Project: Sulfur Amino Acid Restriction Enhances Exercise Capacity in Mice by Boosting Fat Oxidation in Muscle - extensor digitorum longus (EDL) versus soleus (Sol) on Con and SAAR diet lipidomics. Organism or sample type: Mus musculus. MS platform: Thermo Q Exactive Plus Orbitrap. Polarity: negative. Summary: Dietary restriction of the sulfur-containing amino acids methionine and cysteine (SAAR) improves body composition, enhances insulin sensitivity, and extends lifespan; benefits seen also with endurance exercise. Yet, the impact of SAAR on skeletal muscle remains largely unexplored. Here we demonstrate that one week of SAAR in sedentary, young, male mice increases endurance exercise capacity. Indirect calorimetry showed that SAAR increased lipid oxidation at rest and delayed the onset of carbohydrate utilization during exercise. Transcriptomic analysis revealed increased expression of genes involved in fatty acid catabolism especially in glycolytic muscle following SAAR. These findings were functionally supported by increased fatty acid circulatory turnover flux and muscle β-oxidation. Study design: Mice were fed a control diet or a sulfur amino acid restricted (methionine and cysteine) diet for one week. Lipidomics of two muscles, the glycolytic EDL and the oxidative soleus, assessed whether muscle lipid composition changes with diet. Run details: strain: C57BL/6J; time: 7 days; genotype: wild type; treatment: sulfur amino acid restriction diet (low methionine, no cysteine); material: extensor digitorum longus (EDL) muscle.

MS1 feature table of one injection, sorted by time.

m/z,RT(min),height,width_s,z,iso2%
403.234,6.46,2.9e5,25,-,-
825.375,6.46,2.7e5,7,-,-
411.203,6.46,2.6e5,18,-,-
841.442,6.46,2.5e5,8,-,-
211.098,6.46,2.4e5,34,-,-
723.345,6.46,2.4e5,18,-,-
287.150,6.46,2.4e5,10,-,-
417.214,6.49,8.2e5,28,-,-
227.129,6.49,7.4e5,35,-,-
473.276,6.49,5.4e5,35,-,-
471.260,6.49,5.4e5,40,-,-
671.307,6.49,5.2e5,31,-,-
737.322,6.49,5.1e5,8,-,-
823.371,6.49,4.7e5,8,-,-
429.214,6.49,4.6e5,38,-,-
526.215,6.49,4.3e5,11,-,-
585.310,6.49,4.2e5,8,-,-
575.271,6.49,3.6e5,31,-,-
478.253,6.49,3.2e5,8,-,-
343.177,6.49,2.9e5,27,-,-
531.243,6.49,2.8e5,31,-,-
501.193,6.49,2.8e5,6,-,-
313.202,6.51,8.3e5,38,-,-
301.202,6.51,8.1e5,33,-,-
283.155,6.51,7.4e5,25,-,-
663.285,6.51,5.9e5,11,-,-
286.145,6.51,5.5e5,7,-,-
507.281,6.51,5.1e5,28,-,-
401.219,6.51,4.9e5,32,-,-
443.229,6.51,4.3e5,33,-,-
287.223,6.51,4.3e5,31,-,-
742.124,6.51,4.3e5,7,-,-
744.121,6.51,4.2e5,7,-,-
429.250,6.51,3.8e5,40,-,-
642.299,6.51,3.8e5,38,-,-
621.349,6.51,3.4e5,25,-,-
677.375,6.51,3.1e5,31,-,-
767.371,6.51,3.1e5,36,-,-
795.438,6.51,3.0e5,24,-,-
270.179,6.51,2.9e5,11,-,-
625.344,6.51,2.9e5,18,-,-
695.386,6.51,2.7e5,18,-,-
569.239,6.51,2.7e5,18,-,-
711.344,6.53,7.3e5,19,1,-
229.181,6.53,6.4e5,28,-,-
411.239,6.53,6.2e5,38,-,-
845.437,6.53,5.2e5,17,-,-
473.216,6.53,5.1e5,8,-,-
785.380,6.53,4.9e5,21,-,-
413.218,6.53,4.8e5,40,-,-
597.313,6.53,4.7e5,18,-,-
345.228,6.53,4.5e5,13,-,-
433.246,6.53,3.6e5,31,-,-
371.208,6.53,3.5e5,50,-,-
566.246,6.53,3.4e5,22,-,-
776.355,6.53,3.3e5,7,-,-
635.291,6.53,3.0e5,28,-,-
531.317,6.53,2.7e5,42,-,-
550.252,6.53,2.4e5,22,-,-
702.319,6.55,7.8e5,12,1,-
355.213,6.55,6.9e5,35,-,-
399.239,6.55,6.5e5,36,-,-
257.140,6.55,4.8e5,42,-,-
455.188,6.55,3.9e5,18,-,-
265.108,6.55,3.8e5,15,-,-
767.407,6.55,3.6e5,26,-,-
355.177,6.55,3.3e5,38,-,-
417.250,6.55,3.1e5,40,-,-
539.227,6.58,7.9e5,26,-,-
523.276,6.58,7.5e5,18,-,-
275.165,6.58,7.5e5,11,-,-
733.343,6.58,6.9e5,14,-,-
351.182,6.58,6.5e5,17,-,-
267.160,6.58,6.3e5,35,-,-
224.028,6.58,4.6e5,6,-,-
761.397,6.58,4.2e5,6,-,-
267.124,6.58,4.0e5,24,-,-
237.113,6.58,3.9e5,7,-,-
721.402,6.58,3.8e5,22,-,-
381.192,6.58,3.8e5,33,-,-
359.208,6.58,3.4e5,33,-,-
809.381,6.58,3.1e5,22,-,-
333.171,6.58,3.1e5,60,-,-
491.288,6.58,3.0e5,36,-,-
425.219,6.58,3.0e5,46,-,-
559.253,6.58,2.7e5,17,-,-
501.234,6.58,2.5e5,29,-,-
459.261,6.60,7.9e5,24,-,-
339.218,6.60,7.5e5,50,-,-
341.197,6.60,7.4e5,38,-,-
425.159,6.60,6.9e5,10,-,-
323.150,6.60,6.4e5,25,-,-
693.371,6.60,6.4e5,24,-,-
668.086,6.60,5.8e5,10,-,-
517.302,6.60,5.6e5,25,-,-
419.230,6.60,5.4e5,18,-,-
495.281,6.60,5.2e5,14,-,-
441.250,6.60,5.2e5,36,-,-
693.334,6.60,5.1e5,31,-,-
670.083,6.60,5.1e5,7,-,-
